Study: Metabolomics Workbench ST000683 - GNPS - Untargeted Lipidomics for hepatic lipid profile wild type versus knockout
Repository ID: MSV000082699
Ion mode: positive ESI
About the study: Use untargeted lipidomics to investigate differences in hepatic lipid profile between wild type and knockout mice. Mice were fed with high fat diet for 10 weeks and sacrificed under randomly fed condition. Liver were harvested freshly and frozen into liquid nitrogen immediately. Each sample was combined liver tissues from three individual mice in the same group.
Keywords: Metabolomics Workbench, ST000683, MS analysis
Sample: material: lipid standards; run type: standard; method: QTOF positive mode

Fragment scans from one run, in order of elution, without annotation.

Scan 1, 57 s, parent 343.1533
Main peaks (15-100%): m/z 105.0344, 163.0743, 302.1445
Other peaks (0-15%): m/z 230.2472, 301.1393

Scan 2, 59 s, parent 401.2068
Main peaks (15-100%): m/z 59.0622, 401.2064
Other peaks (0-15%): m/z 88.1115, 89.1148, 194.9247, 280.9179, 296.9546, 340.9610, 341.0961, 384.2976

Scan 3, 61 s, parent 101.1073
Main peaks (15-100%): m/z 59.0616, 60.0475, 101.1071
Other peaks (0-15%): m/z 58.0331, 61.0672, 84.0887

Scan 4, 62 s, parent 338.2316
Main peaks (15-100%): m/z 59.0633, 60.0662, 60.0821, 321.2650
Other peaks (0-15%): m/z 149.0217, 219.0164, 255.1531, 279.1476, 279.1685, 303.2318

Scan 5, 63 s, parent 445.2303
Main peaks (15-100%): m/z 445.2321
Other peaks (0-15%): m/z 59.0625, 102.1297, 220.9710, 296.9938, 322.9055, 333.0946, 340.9995, 385.0438, 428.2678

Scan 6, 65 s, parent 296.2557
Main peaks (15-100%): m/z 149.0231, 205.0853, 279.1585, 296.2549
Other peaks (0-15%): m/z 121.0279

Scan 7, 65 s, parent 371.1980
Main peaks (15-100%): m/z 59.0622, 268.2615, 275.2762, 371.1978
Other peaks (0-15%): m/z 129.0546, 147.0660, 187.1110, 241.1838, 311.0428, 353.2699

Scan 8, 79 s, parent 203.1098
Main peaks (15-100%): m/z 82.9983, 101.0093, 101.9479, 102.0919, 143.0195, 143.0546, 144.0642, 161.1010, 186.1117, 203.1132

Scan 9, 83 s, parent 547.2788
Main peaks (15-100%): m/z 530.3765, 547.2803
Other peaks (0-15%): m/z 59.0623, 133.0845, 177.1126, 292.2326, 404.2312, 486.9264, 529.3577, 530.2592

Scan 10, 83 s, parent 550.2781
Main peaks (15-100%): m/z 119.0847, 265.1036, 533.2460, 533.2706, 550.2790
Other peaks (0-15%): m/z 129.0622, 399.1747, 413.2027, 490.2636, 531.9800

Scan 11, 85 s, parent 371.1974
Main peaks (15-100%): m/z 59.0631, 355.0768, 371.1947
Other peaks (0-15%): m/z 129.0525, 241.1745, 266.9962, 311.0355, 354.2538, 354.3479, 355.2148

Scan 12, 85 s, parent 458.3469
Main peaks (15-100%): m/z 315.1841, 441.3192, 458.3466
Other peaks (0-15%): m/z 88.1099, 89.0632, 153.0156, 165.0898, 177.1066, 209.1115, 423.3544

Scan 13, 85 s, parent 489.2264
Main peaks (15-100%): m/z 105.0711, 489.2280
Other peaks (0-15%): m/z 119.0497, 195.1071, 211.0686, 219.0773, 369.1652, 392.3410, 429.1298, 454.3504

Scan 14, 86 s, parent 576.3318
Main peaks (15-100%): m/z 88.1120, 496.4170, 576.3345
Other peaks (0-15%): m/z 279.1620, 280.1658, 281.1702, 413.3029, 479.3869, 479.4110, 541.3193

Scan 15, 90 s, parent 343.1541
Main peaks (15-100%): m/z 163.0754, 302.1438
Other peaks (0-15%): m/z 59.0621, 88.1121, 105.0344, 241.9861, 250.9994, 301.1393, 327.0148, 327.0793

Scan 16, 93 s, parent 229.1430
Main peaks (15-100%): m/z 59.0662, 105.0740, 127.0844, 127.9580, 128.0764, 187.1421, 193.1281, 211.0921, 211.1358
Other peaks (0-15%): m/z 187.1067

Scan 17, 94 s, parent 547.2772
Main peaks (15-100%): m/z 547.2822
Other peaks (0-15%): m/z 59.0625, 133.0808, 450.3772, 486.3352, 486.9750, 487.1946, 529.4020, 530.3712, 530.4109

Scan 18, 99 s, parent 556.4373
Main peaks (15-100%): m/z 539.4158, 556.4412
Other peaks (0-15%): m/z 89.0619, 133.0854, 177.1085, 221.1421, 281.0420, 327.1911, 371.2297, 521.3954

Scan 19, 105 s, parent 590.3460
Main peaks (15-100%): m/z 88.1125, 573.3995, 590.3465
Other peaks (0-15%): m/z 291.2290, 427.3040, 447.2547, 473.2610, 477.0423, 510.4293, 532.3444

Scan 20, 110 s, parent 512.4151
Main peaks (15-100%): m/z 184.0727, 185.0756, 186.0775, 495.3876
Other peaks (0-15%): m/z 124.9983, 133.0838, 327.2031, 327.2892, 494.3524, 510.7233

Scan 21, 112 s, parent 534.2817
Main peaks (15-100%): m/z 119.0857, 517.2576, 534.2846
Other peaks (0-15%): m/z 133.0622, 263.1255, 329.2973, 383.1898, 397.1924, 474.2733, 475.2699

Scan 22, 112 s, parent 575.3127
Main peaks (15-100%): m/z 575.3107
Other peaks (0-15%): m/z 59.0625, 149.0232, 150.0260, 205.0839, 206.0893, 279.1582, 280.1622, 297.2445, 515.3383

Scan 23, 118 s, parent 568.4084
Main peaks (15-100%): m/z 510.3545
Other peaks (0-15%): m/z 104.1077, 184.0729, 492.3444, 568.4081

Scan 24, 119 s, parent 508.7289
Main peaks (15-100%): m/z 230.2499, 367.3025, 368.2792, 451.2180, 478.7769
Other peaks (0-15%): m/z 59.0686, 149.0144, 367.2889, 492.3373

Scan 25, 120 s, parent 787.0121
Main peaks (15-100%): m/z 473.2613, 532.3352, 787.0109
Other peaks (0-15%): m/z 474.2672, 533.3368

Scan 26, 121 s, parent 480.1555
Main peaks (15-100%): m/z 207.0322, 223.0625, 281.0506, 297.0825, 355.0715, 371.1013, 445.1173, 463.1310, 480.1555
Other peaks (0-15%): m/z 266.9991

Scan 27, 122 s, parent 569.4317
Main peaks (15-100%): m/z 511.3577
Other peaks (0-15%): m/z 184.0731, 185.0762, 493.3463, 510.3527

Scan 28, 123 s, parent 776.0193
Main peaks (15-100%): m/z 510.3537, 532.3347, 533.3386, 776.0165
Other peaks (0-15%): m/z 184.0741, 473.2660, 492.3546, 511.3537, 534.3370, 567.2023

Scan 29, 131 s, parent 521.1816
Main peaks (15-100%): m/z 59.0621, 401.2008, 521.1852
Other peaks (0-15%): m/z 341.1773, 400.9409, 460.9806, 461.2190, 461.2568, 461.2909, 504.3096

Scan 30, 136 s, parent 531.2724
Main peaks (15-100%): m/z 119.0852, 531.2705
Other peaks (0-15%): m/z 59.0623, 133.0639, 253.1423, 263.1279, 397.2003, 411.1820, 471.0132, 471.2208

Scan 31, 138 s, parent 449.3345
Main peaks (15-100%): m/z 59.0622, 449.3354
Other peaks (0-15%): m/z 88.1140, 171.1469, 175.1136, 268.9423, 310.9815, 367.2472, 414.2584, 414.2908

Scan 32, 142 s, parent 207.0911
Main peaks (15-100%): m/z 123.0946, 151.0260, 165.0984, 165.1085, 165.1347, 165.9600, 172.0986
Other peaks (0-15%): m/z 166.0109, 190.0698

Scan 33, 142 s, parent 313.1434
Main peaks (15-100%): m/z 91.0553, 149.0229, 205.0856, 313.1443
Other peaks (0-15%): m/z 65.0423, 121.0288, 239.0703, 271.9333, 295.2233, 296.1919

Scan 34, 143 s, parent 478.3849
Main peaks (15-100%): m/z 88.1133, 478.3884
Other peaks (0-15%): m/z 167.9902, 329.2529, 371.1276, 395.2328, 443.3475, 460.2209, 461.2652, 461.3100

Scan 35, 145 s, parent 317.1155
Main peaks (15-100%): m/z 256.9634, 317.1149
Other peaks (0-15%): m/z 98.9738, 196.9155, 235.0448, 257.1169, 275.1800, 276.0648, 282.2564, 300.2599

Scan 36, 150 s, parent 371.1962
Main peaks (15-100%): m/z 59.0629, 371.1972
Other peaks (0-15%): m/z 88.1128, 129.0511, 197.1029, 241.1761, 268.2637, 311.0333, 353.3009, 355.2224

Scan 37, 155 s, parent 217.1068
Main peaks (15-100%): m/z 98.9749, 157.0174, 158.0130, 217.1041
Other peaks (0-15%): m/z 111.0390, 132.9911, 155.0685, 173.0796, 189.1064, 199.0554

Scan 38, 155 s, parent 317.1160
Main peaks (15-100%): m/z 256.9633, 317.1155
Other peaks (0-15%): m/z 59.0611, 98.9765, 197.0773, 257.2693, 257.9636, 264.2330, 299.1435, 300.2528

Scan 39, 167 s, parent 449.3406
Main peaks (15-100%): m/z 59.0626, 449.3372
Other peaks (0-15%): m/z 88.1139, 128.9529, 327.0103, 366.1861, 388.9644, 389.0359, 389.1760, 405.0352

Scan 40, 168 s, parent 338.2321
Main peaks (15-100%): m/z 59.0625, 60.0654
Other peaks (0-15%): m/z 60.0829, 148.9007, 149.0243, 255.1818, 279.0963, 279.1594, 280.1007, 320.2391

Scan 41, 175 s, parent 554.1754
Main peaks (15-100%): m/z 223.0630, 266.9983, 281.0505, 355.0696, 371.1009, 554.1725
Other peaks (0-15%): m/z 207.0318, 297.0814, 519.1372, 537.1487

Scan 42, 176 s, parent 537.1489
Main peaks (15-100%): m/z 223.0643, 266.9967, 281.0519, 355.0691, 371.1014
Other peaks (0-15%): m/z 207.0330, 282.0519, 297.0873, 477.2472, 519.1431

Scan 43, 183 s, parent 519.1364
Main peaks (15-100%): m/z 159.0667, 281.0532, 326.9665, 381.3038, 382.3031, 415.0395, 442.3242, 475.3780, 503.1062, 519.1414

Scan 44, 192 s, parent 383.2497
Main peaks (15-100%): m/z 301.1404, 309.2112, 323.2271, 383.2538
Other peaks (0-15%): m/z 81.0726, 322.9896, 339.0077

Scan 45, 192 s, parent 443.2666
Main peaks (15-100%): m/z 309.2095, 443.2668
Other peaks (0-15%): m/z 323.2245, 383.2479

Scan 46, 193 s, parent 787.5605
Main peaks (15-100%): m/z 309.2096, 443.2651, 727.5356, 787.5562
Other peaks (0-15%): m/z 383.2467, 401.2565, 635.4901, 653.5004

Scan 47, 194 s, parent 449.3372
Main peaks (15-100%): m/z 59.0633, 367.2826, 389.2599, 449.3356
Other peaks (0-15%): m/z 104.9922, 185.1550, 315.2289

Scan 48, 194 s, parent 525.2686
Main peaks (15-100%): m/z 391.2172, 465.2499, 525.2703
Other peaks (0-15%): m/z 213.0069, 367.2809, 405.2271

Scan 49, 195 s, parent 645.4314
Main peaks (15-100%): m/z 301.1408, 645.4309
Other peaks (0-15%): m/z 367.2809

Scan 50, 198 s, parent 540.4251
Main peaks (15-100%): m/z 191.1051, 253.1058, 523.4022, 540.4295
Other peaks (0-15%): m/z 165.0904, 211.0981, 235.0955, 480.2176, 489.0544, 522.3903

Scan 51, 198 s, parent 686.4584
Main peaks (15-100%): m/z 149.0219, 279.1584, 391.2832, 408.3028, 686.4645
Other peaks (0-15%): m/z 167.0323, 205.0849, 221.1723, 250.1762, 261.1496

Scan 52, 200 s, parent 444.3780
Main peaks (15-100%): m/z 59.0629, 444.3790
Other peaks (0-15%): m/z 185.1149, 309.2103, 310.2118, 347.3141, 384.2403, 427.2535, 427.2835, 427.3814

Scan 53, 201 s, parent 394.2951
Main peaks (15-100%): m/z 151.0289, 394.2939
Other peaks (0-15%): m/z 116.1404, 149.0202, 150.0232, 152.0305, 195.1254, 271.9839, 377.3049, 377.3269

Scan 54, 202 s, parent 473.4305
Main peaks (15-100%): m/z 88.1129, 413.2660, 473.4328
Other peaks (0-15%): m/z 59.0628, 189.0231, 301.1474, 414.2718, 415.2646, 438.3391, 455.3707

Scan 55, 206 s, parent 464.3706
Main peaks (15-100%): m/z 74.0978, 464.3743
Other peaks (0-15%): m/z 88.1132, 207.0330, 223.0635, 341.0221, 343.0215, 429.0999, 447.1085, 447.2660

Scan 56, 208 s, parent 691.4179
Main peaks (15-100%): m/z 301.1395, 413.2646, 691.4142

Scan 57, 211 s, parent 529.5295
Main peaks (15-100%): m/z 256.2622, 529.5296
Other peaks (0-15%): m/z 409.2656

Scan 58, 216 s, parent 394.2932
Main peaks (15-100%): m/z 149.0235, 150.0267, 151.0278, 152.0310, 169.0397, 282.1700, 377.3305
Other peaks (0-15%): m/z 116.1434, 195.1219, 281.1641

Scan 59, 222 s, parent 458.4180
Main peaks (15-100%): m/z 88.1124, 398.2868, 441.3188, 458.4200
Other peaks (0-15%): m/z 133.0875, 153.0188, 315.1782, 315.1924, 397.3048, 423.3193

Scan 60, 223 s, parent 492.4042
Main peaks (15-100%): m/z 102.1279, 492.4036
Other peaks (0-15%): m/z 60.0826, 101.1073, 149.0222, 391.2799, 475.3098

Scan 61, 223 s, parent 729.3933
Main peaks (15-100%): m/z 729.3965
Other peaks (0-15%): m/z 59.0627, 107.9670, 393.2881, 413.2801, 667.0653, 667.1893, 668.5042, 669.1411, 712.5618

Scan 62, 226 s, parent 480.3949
Main peaks (15-100%): m/z 88.1130, 89.1164, 480.3979
Other peaks (0-15%): m/z 90.0906, 90.1190, 149.0233, 167.9936, 445.3707, 462.2515, 463.3997

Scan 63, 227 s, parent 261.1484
Main peaks (15-100%): m/z 98.9746, 99.9794, 140.0022, 141.0035, 158.9960, 159.0313, 160.0034, 160.0340, 201.0624
Other peaks (0-15%): m/z 219.0482

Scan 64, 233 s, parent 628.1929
Main peaks (15-100%): m/z 223.0631, 266.9987, 281.0514, 341.0177, 355.0705, 371.1015, 429.0882, 445.1201, 628.1949
Other peaks (0-15%): m/z 593.1570

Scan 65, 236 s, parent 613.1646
Main peaks (15-100%): m/z 335.1257, 357.0708, 371.1036, 373.0931, 373.1108, 578.5054, 596.4940
Other peaks (0-15%): m/z 223.0651, 355.0653, 595.1527

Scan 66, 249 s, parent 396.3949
Main peaks (15-100%): m/z 59.0630, 118.1216, 396.3950
Other peaks (0-15%): m/z 88.1130, 118.0847, 295.1963, 338.3400, 361.3529, 379.2342, 379.2771

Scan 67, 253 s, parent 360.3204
Main peaks (15-100%): m/z 163.0747, 301.1419, 360.3235
Other peaks (0-15%): m/z 105.0340, 214.9528, 302.1438, 325.2032, 343.1024, 343.1525, 343.2373

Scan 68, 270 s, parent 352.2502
Main peaks (15-100%): m/z 74.0975, 352.2464
Other peaks (0-15%): m/z 149.0227, 270.2784, 279.0906

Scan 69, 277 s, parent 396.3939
Main peaks (15-100%): m/z 59.0625, 396.3958
Other peaks (0-15%): m/z 88.1109, 118.0877, 118.1214, 258.0473, 295.2052, 313.1927, 338.3399, 379.1787

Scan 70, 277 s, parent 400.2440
Main peaks (15-100%): m/z 88.1124, 383.3423
Other peaks (0-15%): m/z 236.0520, 256.1967, 311.2955, 339.9535, 339.9704, 365.3552, 382.3138, 383.2837

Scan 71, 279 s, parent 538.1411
Main peaks (15-100%): m/z 207.0321, 223.0635, 281.0519, 503.1076, 521.1174, 538.1470
Other peaks (0-15%): m/z 297.0829, 299.0615, 341.0207, 400.9818

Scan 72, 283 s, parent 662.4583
Main peaks (15-100%): m/z 662.4681
Other peaks (0-15%): m/z 135.0627, 301.1390, 326.9668, 400.9859, 477.0521, 489.0566, 539.0742, 551.0732, 555.0995

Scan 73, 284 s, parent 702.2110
Main peaks (15-100%): m/z 223.0634, 281.0514, 341.0185, 355.0706, 371.1021, 429.0894, 445.1206, 667.1746, 702.2139
Other peaks (0-15%): m/z 266.9993

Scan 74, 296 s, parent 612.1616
Main peaks (15-100%): m/z 223.0636, 281.0513, 297.0830, 355.0701, 371.1015, 595.1390, 612.1646
Other peaks (0-15%): m/z 207.0323, 266.9980, 299.0621

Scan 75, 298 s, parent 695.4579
Main peaks (15-100%): m/z 580.5381, 695.4633
Other peaks (0-15%): m/z 71.0614, 579.5362

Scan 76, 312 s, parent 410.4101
Main peaks (15-100%): m/z 59.0624, 132.1378, 149.0235, 150.0262, 151.0271, 393.2909, 410.4091
Other peaks (0-15%): m/z 168.0367, 281.1623, 352.3591

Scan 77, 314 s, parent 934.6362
Main peaks (15-100%): m/z 749.4249, 934.6381
Other peaks (0-15%): m/z 471.2379, 527.3013, 581.2356, 637.3027, 675.3511, 693.3643, 731.4147, 805.4843

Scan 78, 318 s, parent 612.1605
Main peaks (15-100%): m/z 223.0638, 281.0514, 297.0822, 355.0698, 595.1364, 612.1605
Other peaks (0-15%): m/z 207.0309, 266.9984, 299.0626, 373.0806

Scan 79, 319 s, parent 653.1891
Main peaks (15-100%): m/z 59.0629, 653.1948
Other peaks (0-15%): m/z 119.0847, 219.0778, 301.1299, 302.1439, 413.2622, 590.9759, 592.9961, 593.1484

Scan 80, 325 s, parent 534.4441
Main peaks (15-100%): m/z 88.1139, 307.1084, 363.1732, 419.2290, 419.2413, 457.2730, 475.2933, 516.3519, 517.3381, 517.3666

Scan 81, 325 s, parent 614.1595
Main peaks (15-100%): m/z 281.0501, 282.0513, 283.0502, 299.0807, 335.1259, 336.1328, 355.0668, 357.0658, 597.1302, 614.1627

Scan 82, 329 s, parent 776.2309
Main peaks (15-100%): m/z 281.0511, 341.0182, 355.0703, 371.1014, 429.0889, 445.1201, 503.1078, 741.1949, 776.2324
Other peaks (0-15%): m/z 297.0820

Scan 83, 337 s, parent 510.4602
Main peaks (15-100%): m/z 510.4631
Other peaks (0-15%): m/z 59.0626, 184.0740, 223.0963, 450.3256, 452.4135, 469.3069, 469.3301, 493.3899, 493.4124

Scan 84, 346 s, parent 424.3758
Main peaks (15-100%): m/z 172.0966, 424.3756
Other peaks (0-15%): m/z 83.0832, 90.0202, 233.0000, 239.1456, 250.0251, 323.2350, 407.3222, 407.3536

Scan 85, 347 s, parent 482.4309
Main peaks (15-100%): m/z 59.0628, 482.4312
Other peaks (0-15%): m/z 194.0894, 212.1232, 283.1763, 441.2995, 447.4339, 465.3670, 465.3921, 465.4713

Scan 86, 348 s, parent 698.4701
Main peaks (15-100%): m/z 681.4622, 698.4743
Other peaks (0-15%): m/z 88.1126, 119.0841, 397.2583, 413.3283, 467.3611, 529.3763, 547.3997, 681.4935

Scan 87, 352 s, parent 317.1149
Main peaks (15-100%): m/z 256.9679, 317.1158
Other peaks (0-15%): m/z 59.0615, 128.9542, 197.0975, 282.2464, 299.1686, 299.2128, 300.1845, 300.2554

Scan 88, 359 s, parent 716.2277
Main peaks (15-100%): m/z 355.0699, 371.1004, 429.0884, 445.1204, 716.2290
Other peaks (0-15%): m/z 237.0787, 281.0510, 341.0194, 667.1786, 681.1941

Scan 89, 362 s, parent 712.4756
Main peaks (15-100%): m/z 363.1703, 419.2325, 475.2942, 695.4431, 712.4792
Other peaks (0-15%): m/z 102.1281, 193.1587, 221.1534, 307.1052, 523.4423

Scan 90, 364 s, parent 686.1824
Main peaks (15-100%): m/z 281.0505, 355.0693, 371.1004, 686.1808
Other peaks (0-15%): m/z 223.0623, 266.9983, 297.0816, 373.0793, 391.2834, 429.0880

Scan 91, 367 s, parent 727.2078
Main peaks (15-100%): m/z 727.2092
Other peaks (0-15%): m/z 59.0629, 337.1248, 449.3590, 667.0438

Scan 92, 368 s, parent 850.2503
Main peaks (15-100%): m/z 281.0515, 341.0182, 355.0706, 371.1018, 429.0894, 445.1205, 815.2138, 850.2506
Other peaks (0-15%): m/z 266.9992, 503.1073

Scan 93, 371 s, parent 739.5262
Main peaks (15-100%): m/z 556.5056, 680.4980
Other peaks (0-15%): m/z 737.2156

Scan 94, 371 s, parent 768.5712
Main peaks (15-100%): m/z 556.5031, 583.5491, 680.5008, 739.5684, 740.5712, 768.5623
Other peaks (0-15%): m/z 579.5374, 581.5461, 582.5527, 740.5978

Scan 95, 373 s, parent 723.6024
Main peaks (15-100%): m/z 664.5251, 723.5956
Other peaks (0-15%): m/z 510.5167, 516.5091, 534.5218, 540.5306

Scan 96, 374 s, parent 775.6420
Main peaks (15-100%): m/z 184.0730, 717.5883, 775.6426

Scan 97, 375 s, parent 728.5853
Main peaks (15-100%): m/z 184.0726, 556.5018, 680.4962, 717.5887, 728.5769
Other peaks (0-15%): m/z 534.5260, 557.5078, 681.4927, 699.0240, 718.5987

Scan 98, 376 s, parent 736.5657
Main peaks (15-100%): m/z 736.5625
Other peaks (0-15%): m/z 294.2828, 469.8086, 516.5118, 534.5220, 534.5513, 535.5433, 696.4540, 707.0203, 707.5327

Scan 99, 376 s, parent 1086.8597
Main peaks (15-100%): m/z 184.0719, 717.5876, 718.5947, 739.5663, 740.5729, 1086.8556
Other peaks (0-15%): m/z 680.5054, 680.5266, 739.6047, 740.6049

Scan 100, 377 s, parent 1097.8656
Main peaks (15-100%): m/z 739.5692, 740.5762, 1097.8538
Other peaks (0-15%): m/z 556.4902, 680.4995, 680.5252
